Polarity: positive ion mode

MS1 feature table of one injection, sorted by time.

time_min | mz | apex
0.15 | 135.947 | 1.2e1
0.19 | 143.960 | 2.2e1
0.19 | 186.954 | 2.9e1
0.20 | 112.957 | 1.2e1
0.30 | 118.945 | 1.2e1
0.34 | 163.096 | 9.1e0
0.36 | 117.935 | 2.7e1
0.42 | 142.960 | 1.1e1
0.42 | 114.966 | 1.1e1
0.43 | 117.932 | 2.6e1
0.44 | 135.943 | 1.4e1
0.45 | 112.953 | 1.3e1
0.50 | 186.953 | 2.8e1
0.51 | 145.928 | 2.1e1
0.51 | 114.971 | 1.1e1
0.52 | 142.959 | 1.5e1
0.52 | 117.935 | 2.4e1
0.55 | 128.950 | 4.2e1
0.55 | 236.937 | 1.0e1
0.56 | 130.965 | 4.3e1
0.57 | 143.956 | 2.3e1
0.59 | 113.962 | 4.7e1
0.62 | 135.942 | 1.5e1
0.63 | 142.961 | 1.5e1
0.63 | 159.960 | 1.1e1
0.63 | 163.095 | 1.1e1
0.69 | 146.164 | 5.1e1
0.70 | 524.893 | 5.7e1
0.70 | 100.023 | 4.9e1
0.70 | 556.846 | 4.8e1
0.70 | 296.938 | 4.4e1
0.70 | 327.890 | 3.6e1
0.70 | 498.911 | 3.4e1
0.70 | 525.896 | 3.3e1
0.70 | 727.818 | 1.8e1
0.70 | 798.778 | 1.6e1
0.70 | 699.827 | 1.6e1
0.71 | 269.949 | 5.7e1
0.71 | 441.866 | 5.6e1
0.71 | 613.854 | 4.6e1
0.71 | 610.875 | 4.1e1
0.71 | 330.848 | 3.9e1
0.71 | 442.869 | 3.7e1
0.71 | 704.769 | 2.8e1
0.71 | 116.985 | 2.7e1
0.71 | 582.876 | 2.5e1
0.71 | 512.793 | 2.1e1
0.71 | 400.814 | 1.3e1
0.72 | 612.872 | 5.0e1
0.72 | 386.905 | 4.4e1
0.72 | 475.772 | 4.4e1
0.72 | 785.794 | 3.6e1
0.72 | 558.823 | 3.6e1
0.72 | 115.987 | 2.9e1
0.72 | 130.016 | 2.4e1
0.72 | 453.880 | 2.4e1
0.72 | 451.899 | 2.3e1
0.72 | 329.886 | 2.1e1
0.72 | 110.260 | 1.8e1
0.72 | 110.314 | 1.8e1
0.72 | 286.892 | 1.2e1
0.73 | 481.846 | 3.7e1
0.73 | 788.747 | 2.4e1
0.73 | 110.680 | 2.0e1
0.74 | 272.942 | 3.1e1
0.79 | 1118.442 | 5.8e1
0.79 | 714.638 | 4.7e1
0.84 | 446.748 | 6.2e1
0.84 | 305.132 | 6.1e1
0.84 | 730.737 | 1.7e1
0.85 | 223.970 | 3.4e1
0.85 | 116.031 | 1.9e1
0.85 | 131.052 | 3.9e1
0.87 | 149.062 | 3.5e1
0.88 | 203.048 | 4.3e1
0.89 | 277.030 | 2.7e1
0.90 | 166.915 | 1.5e1
0.91 | 265.016 | 4.2e1
0.93 | 261.035 | 5.7e1
0.93 | 1227.354 | 4.4e1
0.93 | 115.035 | 2.6e1
0.94 | 514.119 | 6.4e1
0.94 | 696.210 | 5.0e1
0.94 | 309.119 | 4.1e1
0.94 | 109.026 | 3.9e1
0.94 | 354.098 | 2.7e1
0.94 | 542.126 | 2.4e1
0.95 | 337.082 | 4.1e1
0.95 | 314.081 | 1.7e1
0.96 | 776.093 | 6.4e1
0.96 | 837.115 | 4.8e1
0.96 | 175.111 | 3.5e1
0.96 | 775.124 | 3.1e1
0.96 | 874.070 | 2.9e1
0.97 | 799.118 | 4.8e1
0.97 | 499.110 | 3.4e1
0.97 | 590.992 | 2.2e1
0.97 | 138.049 | 2.0e1
0.98 | 553.049 | 5.6e1
0.98 | 455.006 | 4.9e1
0.98 | 495.015 | 2.5e1
0.98 | 433.012 | 2.4e1
0.99 | 210.934 | 4.2e1
0.99 | 519.002 | 2.5e1
1.00 | 277.025 | 5.0e1
1.00 | 499.096 | 3.0e1
1.00 | 457.000 | 1.9e1
1.00 | 105.107 | 1.8e1
1.01 | 576.091 | 2.1e1
1.01 | 174.890 | 1.9e1
1.02 | 222.938 | 1.6e1
1.03 | 739.154 | 2.1e1
1.03 | 133.053 | 1.9e1
1.03 | 264.017 | 1.4e1
1.05 | 324.004 | 2.6e1
1.05 | 285.917 | 1.2e1
1.06 | 184.072 | 1.2e1
1.11 | 315.920 | 1.8e1
1.12 | 133.056 | 1.9e1
1.12 | 393.988 | 1.1e1
1.12 | 116.064 | 1.0e1
1.15 | 205.951 | 3.1e1
1.15 | 384.064 | 1.2e1
1.15 | 294.004 | 9.0e0
1.16 | 348.050 | 1.9e1
1.16 | 243.995 | 1.4e1
1.16 | 102.054 | 1.0e1
1.17 | 130.050 | 4.4e1
1.18 | 325.034 | 3.1e1
1.18 | 130.962 | 1.6e1
1.18 | 139.038 | 1.1e1
1.19 | 362.990 | 3.3e1
1.19 | 169.012 | 3.2e1
1.19 | 113.024 | 1.4e1
1.19 | 143.953 | 8.8e0
1.20 | 244.994 | 9.8e0
1.21 | 275.990 | 2.3e1
1.24 | 141.955 | 3.4e1
1.25 | 148.061 | 3.0e1
1.25 | 130.966 | 1.8e1
1.26 | 277.104 | 4.1e1
1.26 | 275.983 | 2.9e1
1.26 | 158.955 | 2.7e1
1.26 | 128.949 | 2.5e1
1.26 | 138.046 | 9.1e0
1.27 | 174.072 | 3.5e1
1.28 | 158.960 | 2.5e1
1.29 | 152.055 | 2.7e1
1.30 | 396.025 | 1.8e1
1.30 | 145.966 | 1.5e1
1.31 | 386.018 | 2.5e1
1.31 | 147.076 | 2.2e1
1.31 | 115.038 | 1.2e1
1.31 | 247.044 | 9.4e0
1.32 | 161.090 | 5.2e1
1.32 | 128.946 | 2.1e1
1.33 | 124.038 | 3.2e1
1.33 | 127.037 | 1.2e1
1.34 | 113.960 | 2.1e1
1.34 | 130.962 | 1.6e1
1.35 | 116.067 | 9.1e0
1.36 | 242.989 | 3.8e1
1.36 | 104.105 | 3.6e1
1.36 | 143.952 | 1.0e1
1.39 | 113.023 | 1.4e1
1.40 | 246.985 | 2.6e1
1.40 | 130.050 | 2.1e1
1.40 | 408.000 | 1.7e1
1.40 | 152.051 | 1.5e1
1.40 | 303.971 | 1.3e1
1.41 | 131.032 | 1.4e1
1.42 | 401.945 | 3.7e1
1.42 | 104.052 | 3.5e1
1.42 | 175.016 | 3.3e1
1.42 | 151.064 | 2.3e1
1.42 | 102.054 | 1.2e1
1.43 | 269.963 | 3.5e1
1.43 | 130.044 | 2.2e1
1.43 | 145.012 | 1.5e1
1.44 | 419.953 | 6.4e1
1.44 | 320.136 | 1.0e1
1.45 | 453.961 | 2.9e1
1.45 | 227.011 | 3.2e1
1.46 | 244.985 | 1.7e1
1.47 | 123.004 | 1.2e1
1.49 | 113.021 | 3.7e1
1.50 | 141.015 | 4.3e1
1.50 | 222.058 | 3.9e1
1.50 | 130.015 | 1.2e1
1.51 | 450.971 | 4.9e1
1.51 | 227.014 | 4.2e1
1.51 | 405.980 | 3.8e1
1.51 | 222.062 | 3.7e1
1.51 | 125.019 | 3.1e1
1.51 | 143.030 | 2.8e1
1.51 | 462.974 | 2.5e1
1.51 | 407.018 | 1.7e1
1.51 | 683.908 | 2.2e1
1.51 | 193.027 | 1.7e1
1.51 | 589.056 | 1.6e1
1.52 | 394.984 | 4.4e1
1.52 | 307.078 | 2.7e1
1.52 | 148.055 | 2.4e1
1.52 | 187.098 | 9.1e0
1.53 | 307.074 | 2.8e1
1.54 | 157.010 | 6.4e1
1.55 | 215.012 | 6.0e1
1.55 | 442.966 | 2.8e1
1.55 | 158.955 | 1.7e1
1.55 | 392.960 | 9.1e0
1.56 | 230.990 | 4.8e1
1.56 | 409.012 | 4.6e1
1.56 | 287.970 | 3.2e1
1.56 | 391.977 | 2.8e1
1.56 | 173.961 | 9.1e0
1.56 | 292.948 | 9.1e0
1.56 | 263.951 | 3.3e1
1.58 | 112.007 | 1.0e1
1.61 | 104.102 | 1.5e1
1.61 | 147.075 | 1.2e1
1.62 | 229.149 | 2.9e1
1.63 | 128.951 | 2.9e1
1.63 | 673.149 | 1.2e1
1.64 | 113.962 | 1.7e1
1.64 | 111.003 | 1.0e1
1.65 | 186.956 | 1.0e1
1.66 | 228.962 | 3.5e1
1.67 | 348.073 | 2.0e1
1.68 | 381.076 | 1.1e1
1.70 | 104.107 | 9.1e0
1.71 | 139.003 | 2.4e1
1.74 | 141.957 | 4.7e1
1.74 | 143.954 | 1.3e1
1.74 | 229.028 | 1.0e1
1.74 | 101.025 | 1.0e1
1.77 | 124.048 | 3.2e1
1.77 | 127.036 | 3.0e1
1.77 | 182.072 | 2.7e1
1.77 | 104.102 | 1.1e1
1.78 | 115.965 | 1.1e1
1.78 | 172.064 | 1.0e1
1.78 | 121.062 | 3.5e1
1.78 | 149.037 | 9.1e0
1.79 | 696.073 | 4.9e1
1.79 | 556.134 | 1.8e1
1.79 | 290.563 | 1.6e1
1.79 | 568.125 | 1.3e1
1.80 | 385.084 | 4.2e1
1.80 | 148.056 | 1.7e1
1.80 | 516.126 | 9.1e0
1.82 | 117.937 | 1.3e1
1.83 | 130.964 | 2.4e1
1.84 | 283.125 | 1.2e1
1.84 | 143.957 | 1.2e1
1.84 | 114.966 | 1.0e1
1.84 | 133.054 | 9.1e0
1.84 | 145.926 | 1.1e1
1.87 | 119.046 | 5.9e1
1.87 | 167.060 | 1.3e1
1.88 | 615.147 | 5.5e1
1.88 | 538.111 | 3.1e1
1.88 | 171.991 | 1.3e1
1.89 | 667.081 | 2.2e1
1.89 | 524.194 | 1.5e1
1.89 | 148.049 | 1.3e1
1.89 | 172.955 | 1.2e1
1.89 | 199.942 | 1.2e1
1.90 | 319.979 | 1.9e1
1.91 | 170.041 | 5.5e1
1.93 | 111.973 | 1.1e1
1.94 | 169.009 | 2.2e1
1.95 | 143.953 | 8.9e0
1.97 | 260.158 | 4.7e1
1.97 | 121.060 | 2.7e1
1.98 | 411.013 | 1.3e1
1.99 | 111.020 | 1.0e1
2.03 | 116.069 | 1.5e1
2.03 | 129.046 | 9.1e0
2.04 | 288.197 | 2.5e1
2.05 | 370.166 | 3.3e1
2.05 | 127.034 | 9.1e0
2.09 | 143.111 | 9.1e0
2.10 | 158.959 | 5.8e1
2.10 | 130.966 | 3.1e1
2.11 | 141.957 | 5.2e1
2.14 | 306.045 | 1.0e1
2.14 | 148.056 | 9.0e0
2.16 | 186.954 | 2.4e1
2.16 | 143.029 | 1.4e1
2.20 | 481.100 | 6.1e1
2.21 | 113.962 | 5.7e1
2.21 | 268.099 | 9.1e0
2.23 | 150.053 | 5.2e1
2.25 | 128.949 | 5.0e1
2.26 | 128.952 | 3.5e1
2.26 | 163.085 | 1.8e1
2.27 | 203.133 | 6.3e1
2.29 | 158.001 | 1.2e1
2.29 | 182.968 | 1.1e1
2.30 | 356.021 | 2.8e1
2.30 | 303.132 | 9.1e0
2.33 | 145.928 | 1.7e1
2.34 | 143.960 | 1.1e1
2.35 | 139.035 | 2.1e1
2.35 | 111.016 | 1.3e1
2.36 | 186.952 | 2.4e1
2.37 | 215.137 | 1.6e1
2.38 | 203.050 | 2.0e1
2.38 | 112.957 | 1.0e1
2.39 | 114.969 | 1.7e1
2.39 | 275.113 | 1.0e1
2.41 | 143.960 | 1.1e1
2.42 | 121.085 | 1.9e1
2.44 | 187.055 | 1.4e1
2.44 | 169.047 | 3.1e1
2.45 | 130.964 | 3.6e1
2.45 | 186.952 | 2.2e1
2.47 | 113.960 | 3.7e1
2.47 | 138.056 | 1.6e1
2.49 | 112.953 | 1.2e1
2.49 | 434.165 | 1.6e1
2.51 | 247.959 | 5.4e1
2.51 | 279.099 | 2.4e1
2.51 | 112.996 | 9.5e0
2.51 | 116.068 | 9.1e0
2.52 | 219.965 | 6.3e1
2.56 | 339.097 | 9.1e0
2.58 | 374.200 | 9.1e0
2.59 | 137.058 | 6.1e1
2.59 | 745.348 | 1.2e1
2.60 | 434.151 | 3.1e1
2.60 | 117.935 | 1.1e1
2.60 | 115.964 | 9.1e0
2.61 | 158.005 | 1.3e1
2.63 | 141.957 | 4.3e1
2.63 | 111.016 | 1.5e1
2.65 | 370.997 | 2.3e1
2.66 | 369.997 | 5.2e1
2.66 | 155.029 | 2.8e1
2.66 | 157.127 | 1.1e1
2.66 | 114.970 | 1.1e1
2.66 | 217.104 | 5.4e1
2.68 | 123.044 | 1.5e1
2.71 | 404.141 | 5.7e1
2.71 | 422.147 | 2.3e1
2.72 | 120.078 | 1.2e1
2.75 | 159.951 | 1.2e1
2.76 | 130.964 | 4.5e1
2.76 | 516.218 | 1.7e1
2.77 | 115.964 | 1.0e1
2.78 | 308.090 | 2.8e1
2.78 | 114.966 | 1.3e1
2.79 | 219.039 | 1.4e1
2.79 | 157.996 | 1.2e1
2.83 | 128.951 | 4.4e1
2.83 | 138.053 | 1.3e1
2.83 | 158.001 | 1.3e1
2.85 | 233.148 | 5.7e1
2.85 | 130.966 | 3.5e1
2.85 | 117.931 | 9.1e0
2.86 | 132.101 | 3.2e1
2.86 | 111.016 | 1.5e1
2.90 | 288.186 | 2.2e1
2.91 | 363.154 | 4.8e1
2.93 | 182.968 | 9.1e0
2.93 | 135.099 | 4.9e1
2.93 | 229.159 | 1.9e1
2.95 | 186.952 | 3.5e1
2.96 | 114.968 | 1.7e1
2.96 | 111.018 | 1.6e1
2.97 | 359.230 | 1.4e1
2.99 | 186.957 | 3.3e1
2.99 | 115.960 | 1.5e1
2.99 | 112.016 | 1.1e1
2.99 | 145.932 | 1.3e1
3.00 | 113.962 | 5.3e1
3.03 | 239.143 | 6.1e1
3.03 | 145.925 | 1.6e1
3.04 | 314.081 | 2.7e1
3.06 | 110.014 | 1.2e1
3.07 | 141.956 | 3.4e1
3.07 | 182.966 | 1.2e1
3.09 | 231.165 | 4.9e1
3.09 | 113.959 | 4.7e1
3.09 | 111.014 | 1.7e1
3.10 | 229.151 | 6.1e1
3.13 | 111.017 | 2.2e1
3.13 | 135.097 | 1.5e1
3.14 | 186.959 | 2.8e1
3.15 | 141.959 | 3.3e1
3.15 | 128.948 | 4.6e1
3.15 | 115.963 | 1.3e1
3.15 | 114.968 | 1.1e1
3.16 | 130.964 | 5.2e1
3.20 | 130.058 | 1.8e1
3.20 | 574.229 | 1.2e1
3.21 | 157.998 | 1.3e1
3.22 | 483.039 | 4.1e1
3.22 | 110.016 | 9.1e0
3.26 | 157.994 | 1.3e1
